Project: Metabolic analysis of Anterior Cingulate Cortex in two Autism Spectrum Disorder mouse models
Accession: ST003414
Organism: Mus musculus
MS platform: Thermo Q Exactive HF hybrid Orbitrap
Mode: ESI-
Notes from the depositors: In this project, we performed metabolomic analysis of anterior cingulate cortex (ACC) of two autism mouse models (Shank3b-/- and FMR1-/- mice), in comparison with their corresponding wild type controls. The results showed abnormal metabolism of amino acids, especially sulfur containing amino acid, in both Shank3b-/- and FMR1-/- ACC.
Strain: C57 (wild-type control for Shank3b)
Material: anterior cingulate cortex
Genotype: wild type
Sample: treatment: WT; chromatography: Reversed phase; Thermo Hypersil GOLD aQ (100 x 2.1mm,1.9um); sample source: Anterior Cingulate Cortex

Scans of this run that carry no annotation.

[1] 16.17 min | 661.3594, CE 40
<pre>
68.045   43.0
146.883   37.7
302.301   100.0
525.500   46.5
</pre>

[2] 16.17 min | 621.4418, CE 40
<pre>
59.014   67.4
302.271   70.4
302.306   100.0
392.694   50.6
413.738   48.2
</pre>

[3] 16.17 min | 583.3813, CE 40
<pre>
61.890   26.6
94.043   28.4
135.876   27.4
209.818   30.4
302.280   100.0
</pre>

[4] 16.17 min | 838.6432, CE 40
<pre>
59.014   33.2
78.959   16.0
179.076   13.9
229.064   13.1
273.973   14.6
281.250   100.0
302.301   30.9
547.386   16.6
788.493   16.0
</pre>

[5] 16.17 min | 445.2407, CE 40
<pre>
78.959   23.6
216.168   20.0
265.913   22.9
281.806   25.2
445.244   100.0
</pre>

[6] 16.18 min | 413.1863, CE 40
<pre>
154.948   24.4
168.964   100.0
186.974   7.5
302.288   2.9
363.152   2.4
381.159   3.8
413.188   11.6
</pre>

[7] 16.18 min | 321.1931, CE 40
<pre>
76.970   36.9
79.086   3.7
94.981   8.4
134.995   4.3
150.990   10.2
287.150   6.0
302.287   5.3
303.183   39.5
305.160   6.1
321.193   100.0
</pre>

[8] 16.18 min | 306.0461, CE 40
<pre>
142.925   89.5
157.940   71.5
166.005   88.2
174.025   99.2
175.022   100.0
288.037   93.2
</pre>

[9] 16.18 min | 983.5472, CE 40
<pre>
73.069   8.8
110.097   9.1
115.921   100.0
130.945   30.4
132.832   8.8
275.950   9.1
302.270   9.4
302.304   16.7
380.314   10.3
889.210   10.6
</pre>

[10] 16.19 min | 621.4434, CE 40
<pre>
70.073   50.5
251.970   53.0
302.299   100.0
339.816   52.4
360.742   53.9
</pre>

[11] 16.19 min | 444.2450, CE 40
<pre>
149.113   11.5
186.809   14.5
431.330   15.5
444.244   100.0
</pre>

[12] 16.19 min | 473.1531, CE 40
<pre>
228.930   25.6
270.925   9.7
285.909   8.1
302.270   13.6
302.309   15.8
423.117   15.0
455.145   12.4
473.154   100.0
</pre>

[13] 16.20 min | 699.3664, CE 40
<pre>
53.995   3.0
78.959   11.1
122.986   5.1
168.139   3.0
255.234   66.7
281.214   5.2
281.250   100.0
363.148   3.4
391.449   3.1
395.175   7.0
423.118   3.9
455.140   6.0
639.403   5.7
699.362   32.0
</pre>

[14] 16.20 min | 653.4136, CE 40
<pre>
51.953   17.1
56.995   24.2
121.026   20.5
140.954   22.9
302.288   40.5
409.193   100.0
429.492   24.1
653.409   49.9
</pre>

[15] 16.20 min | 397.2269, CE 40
<pre>
59.014   100.0
302.279   67.3
302.316   68.7
</pre>

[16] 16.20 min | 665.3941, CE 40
<pre>
63.069   62.7
302.289   85.4
412.426   83.4
665.388   100.0
</pre>

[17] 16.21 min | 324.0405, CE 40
<pre>
88.934   84.8
91.078   81.5
172.942   100.0
292.016   98.4
</pre>

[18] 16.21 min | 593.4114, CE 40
<pre>
54.975   99.3
71.052   90.6
84.918   100.0
333.088   98.8
581.920   85.8
</pre>

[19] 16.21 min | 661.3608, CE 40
<pre>
77.968   26.4
202.975   29.3
224.989   25.4
252.993   31.4
298.229   26.0
302.293   100.0
548.483   25.4
</pre>

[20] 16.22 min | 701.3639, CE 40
<pre>
78.959   71.9
88.861   20.3
101.134   28.2
123.074   24.5
172.105   23.7
210.758   20.9
218.952   20.8
243.927   21.1
255.235   89.5
256.237   64.1
281.250   100.0
282.254   51.2
302.299   84.0
427.494   29.1
542.423   22.7
701.363   85.9
</pre>

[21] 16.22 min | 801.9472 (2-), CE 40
<pre>
114.175   43.2
114.474   42.9
146.649   43.8
154.549   38.6
210.532   54.0
279.535   43.3
281.250   55.9
302.305   100.0
456.133   51.2
</pre>

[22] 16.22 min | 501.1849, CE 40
<pre>
71.035   25.1
132.089   23.6
158.944   22.7
242.920   24.2
428.010   29.7
467.653   26.9
501.183   100.0
</pre>

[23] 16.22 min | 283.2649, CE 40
<pre>
246.215   0.9
283.265   100.0
</pre>

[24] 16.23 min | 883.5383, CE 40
<pre>
78.959   51.4
281.251   51.5
302.308   97.8
310.943   38.5
581.592   40.6
608.198   45.0
883.530   100.0
</pre>

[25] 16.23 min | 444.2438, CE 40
<pre>
94.986   23.1
217.774   23.8
256.302   26.9
277.086   26.5
302.280   72.0
318.732   24.3
331.998   25.4
355.393   25.3
444.242   100.0
</pre>

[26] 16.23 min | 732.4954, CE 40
<pre>
59.823   15.3
67.599   15.4
78.959   77.5
79.243   15.1
85.171   15.4
99.581   16.4
143.558   16.3
177.691   18.6
255.234   100.0
281.249   40.8
</pre>

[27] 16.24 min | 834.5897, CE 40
<pre>
71.014   3.4
78.959   65.0
125.001   35.9
134.986   3.9
152.996   10.8
159.827   3.2
166.822   3.4
179.011   7.1
255.234   84.7
281.250   100.0
283.265   11.7
302.270   5.0
302.301   5.5
323.872   3.6
365.927   3.1
419.257   22.7
420.709   3.0
437.269   3.7
445.272   8.3
467.683   4.1
673.479   9.1
699.500   43.1
732.488   6.5
747.493   3.5
758.567   8.5
</pre>

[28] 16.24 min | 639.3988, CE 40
<pre>
224.972   3.9
363.150   31.2
379.145   4.5
381.159   2.7
395.175   100.0
395.234   3.8
607.361   2.4
623.368   3.0
639.398   28.2
</pre>

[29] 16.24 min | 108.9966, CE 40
<pre>
60.976   5.4
76.970   100.0
90.986   5.9
94.981   25.9
108.996   32.7
</pre>

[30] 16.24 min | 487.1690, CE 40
<pre>
150.980   7.3
152.176   8.3
242.946   13.0
284.939   16.8
302.287   17.7
330.998   9.7
347.984   8.3
423.116   19.6
455.139   19.1
487.169   100.0
</pre>

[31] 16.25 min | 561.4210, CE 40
<pre>
54.967   8.5
55.942   7.5
129.952   7.7
243.215   12.3
276.069   8.2
389.305   8.5
524.571   9.3
530.514   9.0
561.421   100.0
</pre>

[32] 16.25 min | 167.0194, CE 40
<pre>
134.993   14.6
147.026   100.0
153.004   27.3
</pre>

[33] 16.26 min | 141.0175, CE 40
<pre>
59.014   100.0
61.368   22.0
61.903   28.7
82.449   18.8
</pre>

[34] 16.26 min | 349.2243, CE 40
<pre>
301.088   10.6
317.200   16.2
333.229   10.4
349.224   100.0
</pre>

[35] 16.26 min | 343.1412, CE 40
<pre>
69.937   15.8
99.926   33.5
115.921   18.7
149.144   24.9
173.945   19.6
177.903   44.0
223.765   18.3
243.887   18.6
302.273   30.8
302.313   40.6
343.140   100.0
</pre>

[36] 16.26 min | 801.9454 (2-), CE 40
<pre>
131.088   19.6
144.139   18.7
157.669   18.7
196.607   19.2
229.553   20.3
255.205   22.1
266.911   24.2
281.250   28.1
302.285   100.0
</pre>

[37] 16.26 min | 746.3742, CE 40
<pre>
78.959   51.7
194.032   21.4
253.962   21.1
255.232   100.0
256.237   52.0
281.249   62.2
282.253   75.3
283.258   28.5
502.094   42.3
686.348   60.8
</pre>

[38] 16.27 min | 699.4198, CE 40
<pre>
78.959   11.0
122.985   5.8
224.857   3.6
255.234   81.6
268.173   3.6
281.249   100.0
287.779   4.3
357.400   3.5
395.175   12.7
423.117   8.1
455.140   12.5
473.152   4.8
497.571   4.1
506.267   3.5
639.396   7.5
</pre>

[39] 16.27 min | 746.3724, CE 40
<pre>
78.959   34.5
122.999   18.0
154.939   17.2
255.234   100.0
256.238   63.9
281.249   57.0
282.252   74.5
283.260   20.0
302.276   56.2
686.349   46.9
</pre>

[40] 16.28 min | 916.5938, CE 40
<pre>
113.022   100.0
119.009   76.0
150.030   72.2
160.179   80.5
255.230   91.4
627.836   89.3
</pre>

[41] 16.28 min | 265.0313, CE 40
<pre>
60.904   12.5
96.960   17.1
131.014   22.9
133.010   100.0
134.008   13.0
189.969   13.7
221.024   25.8
265.033   39.8
</pre>

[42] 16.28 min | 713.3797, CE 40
<pre>
52.739   28.5
65.765   28.4
113.317   29.6
151.133   36.8
153.437   34.1
169.666   29.3
171.292   34.2
713.376   100.0
</pre>

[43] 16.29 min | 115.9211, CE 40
<pre>
99.926   39.4
100.926   1.3
115.921   100.0
</pre>

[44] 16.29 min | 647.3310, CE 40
<pre>
127.896   31.3
130.917   24.8
152.996   32.5
202.978   27.1
245.844   28.0
255.234   80.9
309.910   28.2
398.665   28.3
446.788   28.5
647.333   100.0
</pre>

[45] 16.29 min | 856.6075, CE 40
<pre>
77.022   54.3
78.959   61.0
93.006   22.8
255.235   36.1
281.249   28.2
302.307   100.0
418.991   22.2
531.589   22.2
744.549   51.4
</pre>

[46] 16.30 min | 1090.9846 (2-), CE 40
<pre>
176.729   27.4
219.717   29.2
290.089   54.1
306.062   27.7
838.764   35.6
1090.977   100.0
</pre>

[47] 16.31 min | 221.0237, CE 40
<pre>
89.003   11.2
96.072   2.5
142.925   3.6
155.874   2.3
177.018   3.0
203.014   2.9
221.024   100.0
</pre>

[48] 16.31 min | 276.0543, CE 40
<pre>
50.012   19.4
130.017   100.0
131.014   92.2
144.033   34.2
146.811   20.2
229.930   19.8
232.048   21.9
236.030   21.5
276.055   35.1
</pre>

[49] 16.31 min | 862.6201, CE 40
<pre>
78.959   44.1
129.902   53.4
196.912   44.3
281.251   100.0
715.693   48.6
861.028   49.0
</pre>

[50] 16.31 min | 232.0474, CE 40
<pre>
59.014   100.0
142.925   13.4
155.880   10.1
232.048   93.4
</pre>

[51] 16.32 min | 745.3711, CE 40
<pre>
73.078   7.4
78.870   8.0
78.959   33.2
166.073   7.9
255.234   80.8
256.238   33.3
281.249   100.0
282.252   60.1
302.279   23.9
501.094   28.6
685.347   28.6
</pre>
